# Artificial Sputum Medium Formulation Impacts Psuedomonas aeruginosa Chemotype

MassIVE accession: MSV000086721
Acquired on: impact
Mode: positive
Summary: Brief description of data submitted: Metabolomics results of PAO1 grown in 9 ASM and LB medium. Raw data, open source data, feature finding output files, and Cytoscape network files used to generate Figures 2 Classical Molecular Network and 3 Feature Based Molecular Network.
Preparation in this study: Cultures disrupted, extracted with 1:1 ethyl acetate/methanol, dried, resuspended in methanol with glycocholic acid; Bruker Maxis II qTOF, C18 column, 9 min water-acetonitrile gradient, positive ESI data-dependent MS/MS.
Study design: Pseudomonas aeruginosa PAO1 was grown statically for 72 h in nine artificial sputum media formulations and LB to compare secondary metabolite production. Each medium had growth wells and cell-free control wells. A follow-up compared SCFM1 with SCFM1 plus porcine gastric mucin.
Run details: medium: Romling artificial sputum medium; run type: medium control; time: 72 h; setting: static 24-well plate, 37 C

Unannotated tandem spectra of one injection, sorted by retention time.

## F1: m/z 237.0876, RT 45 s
72.9391 5
79.0239 7
94.0656 8
98.9762 100
104.0520 5
116.9512 4
116.9847 11
118.0667 30
132.0455 9
136.0738 9
142.9533 5
146.0607 75
147.0646 15
148.0419 5
159.0013 14
174.0517 22
176.9887 13
202.0484 7

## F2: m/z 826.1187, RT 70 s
118.0637 1
144.0812 1
146.0581 3
163.0601 2
188.0711 28
189.0729 3
205.0967 28
206.1011 4
279.0686 1
325.1139 1
404.0995 2
622.0297 100
622.0958 2
623.0346 16
624.0267 2
644.0238 2
735.1277 1

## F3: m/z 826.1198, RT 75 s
146.0600 3
159.0906 1
188.0703 25
188.1281 1
189.0735 5
205.0968 30
206.0994 6
622.0286 100
623.0336 12
624.0329 3

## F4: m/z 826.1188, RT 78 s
188.0701 21
189.0739 1
205.0970 31
206.1022 3
622.0289 100
623.0326 15
624.0395 1

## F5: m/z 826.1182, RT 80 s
188.0703 21
189.0757 4
205.0972 23
206.0989 2
540.0030 1
622.0296 100
623.0356 11
624.0342 1

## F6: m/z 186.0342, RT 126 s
84.9368 6
84.9978 6
101.0190 42
102.9991 23
104.0025 12
104.9926 12
118.0690 6
119.0356 6
121.0079 64
123.0016 7
123.0644 6
131.0035 7
137.0395 7
144.0228 10
145.0082 100
146.0208 8
159.0643 11
164.0206 6

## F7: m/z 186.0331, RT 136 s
101.0186 34
102.9970 46
104.9919 9
110.0750 6
119.0269 5
121.0070 23
122.9999 6
131.0121 9
133.0025 5
145.0082 100
145.0502 5
160.9566 6
163.0168 15
164.0326 5
181.0296 7

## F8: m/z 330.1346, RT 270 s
98.9757 7
123.0087 2
123.1202 2
132.0402 3
146.0664 4
155.0401 3
198.0989 4
228.1034 6
259.1248 3
262.0779 3
282.0783 9
283.0805 13
284.0919 100
284.1357 3
285.0958 21
286.1042 4
286.9049 4
289.0449 2

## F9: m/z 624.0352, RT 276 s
331.9547 1
393.9719 2
413.9776 2
415.9724 1
455.9898 2
475.9955 2
477.9893 4
540.0057 11
541.0103 1
558.0178 3
622.0291 100
624.0331 2

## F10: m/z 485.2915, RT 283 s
158.0810 15
159.1199 7
209.1304 11
213.1629 13
227.1445 13
237.1672 7
293.2256 8
319.2425 21
337.2521 42
338.2558 24
412.2845 100
413.2838 14
414.2873 9
430.2971 11
431.3004 10
468.2406 6
470.2882 14
474.2685 5

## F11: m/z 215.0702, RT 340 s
84.9991 34
95.0847 47
98.9782 34
114.9485 59
118.0655 43
132.9600 100
133.9335 62
144.0696 37
149.0129 32
156.0808 32
156.9725 81
171.0297 32
184.1121 63
187.1209 42

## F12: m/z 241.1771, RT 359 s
98.9759 100
116.9860 14
129.0719 2
134.9979 2
139.0074 2
140.0027 12
154.0655 2
157.9746 2
158.9959 8
177.0075 4

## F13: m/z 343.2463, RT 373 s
81.0690 4
85.0644 5
94.0765 7
95.0506 6
95.0876 4
98.9766 5
104.9933 7
120.1031 4
129.1043 4
133.0622 4
143.0848 4
156.8936 6
179.1410 4
186.2200 11
236.0995 4
240.2334 8
341.3549 4
343.2464 100

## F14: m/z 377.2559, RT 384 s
86.0634 4
98.9839 3
104.0723 5
125.0006 30
126.0565 3
130.0882 3
148.0633 3
157.0802 4
164.1436 3
184.0733 100
184.1351 3
185.0769 12
197.0227 3
234.9639 3
269.9679 5
286.2251 3
317.2089 3
377.2529 3

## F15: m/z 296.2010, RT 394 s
125.0069 3
127.1191 2
136.9323 3
159.0682 9
160.0746 2
168.0801 5
172.0734 3
184.0752 85
185.0824 100
185.9477 3
186.0881 13
195.9454 2
213.9406 5
215.9370 2
215.9592 2
228.9407 2
271.9866 2
296.2025 22

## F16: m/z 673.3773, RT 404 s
79.0167 1
169.0476 2
184.0729 11
211.1289 4
315.1059 21
316.1086 4
317.1192 1
318.2389 2
333.1165 4
357.1933 2
381.2601 28
382.2672 7
503.2458 8
504.2535 3
527.3219 15
528.3254 6
529.3216 1
673.3766 100

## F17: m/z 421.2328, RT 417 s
86.0956 3
125.0027 4
132.0790 3
136.9315 4
141.0870 4
146.9823 42
180.9577 4
184.0730 22
203.0457 7
221.0570 19
296.1937 4
319.1963 5
321.1438 59
322.1465 11
362.2639 6
367.1945 9
371.2664 10
421.2330 100

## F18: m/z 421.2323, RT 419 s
104.1098 7
120.9672 7
130.0899 8
135.1223 10
146.9816 49
147.9866 7
152.0589 7
156.0805 9
162.9479 7
184.0753 36
191.0394 7
319.1917 12
321.1445 52
322.1468 14
362.2596 9
367.1988 11
368.2006 10
421.2333 100

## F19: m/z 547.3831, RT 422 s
70.0666 1
104.1070 10
125.0001 6
136.0386 1
153.0468 2
166.0894 1
184.0740 30
185.0762 1
188.0695 1
189.0922 1
209.1162 1
210.0765 2
363.2251 1
368.1862 1
445.3475 1
478.3268 2
530.3564 1
547.3828 100

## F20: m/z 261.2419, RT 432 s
98.9755 19
128.0597 8
136.9325 8
140.0226 12
147.0703 18
147.9523 7
158.9789 9
159.9868 9
162.0967 9
174.1318 8
175.0620 100
188.0709 22
197.0945 8
200.1025 8
234.0504 9

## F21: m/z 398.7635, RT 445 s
71.0530 10
97.1075 11
124.9982 12
126.1006 8
184.0719 26
185.0766 10
186.1080 9
213.1168 8
241.1040 9
255.9590 10
295.1894 8
296.3013 11
319.1952 100
320.2001 22
337.2037 38
362.2578 12
378.7556 8
383.3805 9

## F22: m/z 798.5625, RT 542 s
86.0970 2
146.9835 4
162.9553 3
184.0726 100
185.0770 4
264.2722 2
313.2725 2
615.4957 9
616.4995 2
737.4725 2
739.4921 11
740.4938 4
780.5488 5
781.5611 4
782.5693 3
783.5686 2
796.5571 2
798.5656 13

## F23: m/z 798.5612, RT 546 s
86.0981 2
146.9821 6
162.9589 4
184.0731 100
185.0771 6
313.2720 1
615.4957 21
616.4999 12
737.4781 2
738.4637 2
739.4883 31
740.4932 13
741.5002 2
780.5526 5
781.5654 2
782.5767 3
796.5251 4
798.5629 27

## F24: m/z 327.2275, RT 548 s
70.0654 30
86.0621 34
98.9875 23
104.9952 27
109.1044 23
139.0391 24
161.0585 23
181.0808 23
183.0495 27
186.2208 100
187.2277 37
268.2616 31
284.2912 36
285.3003 60
325.3219 24

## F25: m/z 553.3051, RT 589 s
190.1252 2
208.1353 2
211.1320 2
236.1289 10
279.1629 2
299.3486 3
354.2353 2
363.2517 4
366.2663 2
381.2607 6
382.2632 4
391.2844 11
392.2805 3
511.3045 3
550.6269 12
551.3926 26
551.6323 66
553.3043 100

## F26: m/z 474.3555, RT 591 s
183.0984 4
249.0657 5
250.1092 5
251.0468 30
252.0448 4
305.1323 7
307.1105 21
308.1165 5
309.7053 3
361.1949 12
362.1971 7
362.2339 19
363.1732 21
363.2307 3
364.1701 3
419.2378 3
472.3426 4
474.3542 100

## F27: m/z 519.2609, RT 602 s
123.0469 2
149.1303 1
151.1483 1
225.1249 1
243.1203 1
252.0482 1
308.1146 2
363.1796 1
397.2585 1
419.2395 2
420.2368 2
493.8717 1
503.4972 2
504.2485 2
517.3051 2
517.3474 4
517.4352 2
519.2612 100

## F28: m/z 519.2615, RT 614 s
149.0969 7
190.1239 4
191.1078 13
192.1067 3
209.1196 8
232.1344 4
250.1436 49
251.1488 10
278.1383 20
279.1461 4
296.1481 14
297.1491 3
363.1725 9
364.1771 8
408.2738 12
409.2861 4
419.2332 3
519.2621 100

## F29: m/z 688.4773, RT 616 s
215.1221 4
216.1009 3
244.1340 6
251.0898 5
290.1404 4
306.1324 3
308.1533 10
404.1932 2
433.2624 3
516.3367 7
576.3510 8
626.4350 3
628.4559 10
629.4607 3
630.4650 2
632.4522 3
686.4579 12
688.4754 100

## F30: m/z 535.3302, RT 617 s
197.0808 4
251.0492 18
252.0511 5
281.2924 10
282.2794 28
299.3061 8
307.1096 66
308.1152 14
363.1714 100
364.1758 24
365.1755 5
419.2367 24
420.2398 14
441.2177 6
475.2963 11
476.2951 5
497.2810 41
498.2934 7

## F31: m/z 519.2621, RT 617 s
132.1015 6
200.1071 3
208.1091 3
223.0906 3
258.1499 3
260.1646 6
307.1039 14
308.1116 4
309.1214 4
363.1711 13
364.1794 5
365.1840 5
371.3598 3
406.2327 4
476.3042 4
517.3395 5
517.3674 3
519.2614 100

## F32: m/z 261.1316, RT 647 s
118.0621 8
147.0650 13
157.0755 8
174.0510 8
175.0625 100
188.0718 19
189.0704 8
261.1324 22

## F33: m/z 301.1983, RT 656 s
94.0677 7
131.0883 6
147.0801 6
148.1167 10
201.1236 5
211.0901 6
255.1525 10
301.1988 100

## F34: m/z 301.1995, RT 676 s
89.0625 11
118.0860 6
119.0903 7
240.2246 7
299.3554 6
301.2002 100

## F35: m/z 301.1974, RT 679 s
115.0489 6
139.0723 6
159.1221 5
179.1151 6
213.1079 6
231.0925 6
245.1174 5
255.1574 9
299.3430 5
301.1982 100

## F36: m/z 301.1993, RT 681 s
117.0669 6
146.0699 9
199.0994 5
208.1408 6
218.1197 5
240.2333 6
286.1425 6
301.1991 100

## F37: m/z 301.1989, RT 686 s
117.0716 8
135.1167 6
255.1158 7
255.1585 5
299.2257 7
301.1983 100

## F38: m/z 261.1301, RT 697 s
147.0688 6
175.0627 100
188.0695 7
202.0870 5
206.1153 7
214.2169 6
261.1307 23

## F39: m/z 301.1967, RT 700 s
94.0678 5
107.0746 5
117.0707 7
118.0655 6
194.1278 5
231.1280 6
240.2317 6
255.1584 5
301.1995 100

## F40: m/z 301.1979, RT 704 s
131.0864 7
160.0725 5
255.1507 5
301.1973 100

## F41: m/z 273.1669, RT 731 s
149.0858 7
161.0978 7
231.0923 5
232.0610 19
233.0599 12
273.1674 100

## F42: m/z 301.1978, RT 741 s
157.0844 22
192.1306 7
240.2355 14
243.1224 6
243.1591 5
256.1667 10
299.2095 6
301.1995 100

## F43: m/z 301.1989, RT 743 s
117.0704 23
128.9772 7
159.1180 5
218.9733 7
243.0833 6
284.2923 5
301.1974 100

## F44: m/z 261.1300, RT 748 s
147.0678 32
175.0625 79
188.0732 14
261.1318 100

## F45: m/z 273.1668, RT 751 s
64.9798 9
79.0531 6
131.0846 6
144.9916 17
161.0643 6
191.0262 6
215.1283 6
217.1023 5
231.1237 5
232.0624 34
234.0553 6
250.0742 5
256.2663 7
271.3148 5
273.1674 100

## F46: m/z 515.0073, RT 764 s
104.9927 55
105.9953 2
186.9949 100
187.9988 3
268.9979 47
270.0010 3

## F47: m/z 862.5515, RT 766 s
86.0980 4
146.9817 28
147.9854 1
268.9979 3
392.9901 1
575.5050 6
576.5084 3
597.4865 21
598.4863 7
721.4777 23
722.4822 13
723.4905 4
778.5413 2
780.5494 100
781.5529 49
782.5554 10
783.5582 2
862.5491 4

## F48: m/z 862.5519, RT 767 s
86.0978 4
146.9820 35
184.0725 2
228.9821 2
465.2390 2
575.5019 8
576.5058 3
597.4861 22
598.4880 8
599.4947 2
721.4755 30
722.4787 13
723.4869 4
780.5492 100
781.5537 49
782.5575 11
783.5602 2
862.5534 4

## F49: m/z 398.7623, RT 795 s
86.0974 20
115.9626 20
117.9597 33
137.0648 10
143.9807 10
149.9860 12
163.0140 19
177.0179 10
184.0737 56
256.0023 11
276.2378 10
295.2020 11
319.1945 100
320.1972 10
337.2044 27
362.2621 8
376.9506 9
387.1254 8

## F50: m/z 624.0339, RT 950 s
331.9534 1
393.9715 1
413.9794 1
455.9903 2
477.9901 3
540.0073 10
541.0083 2
558.0194 3
622.0294 100
624.0342 2
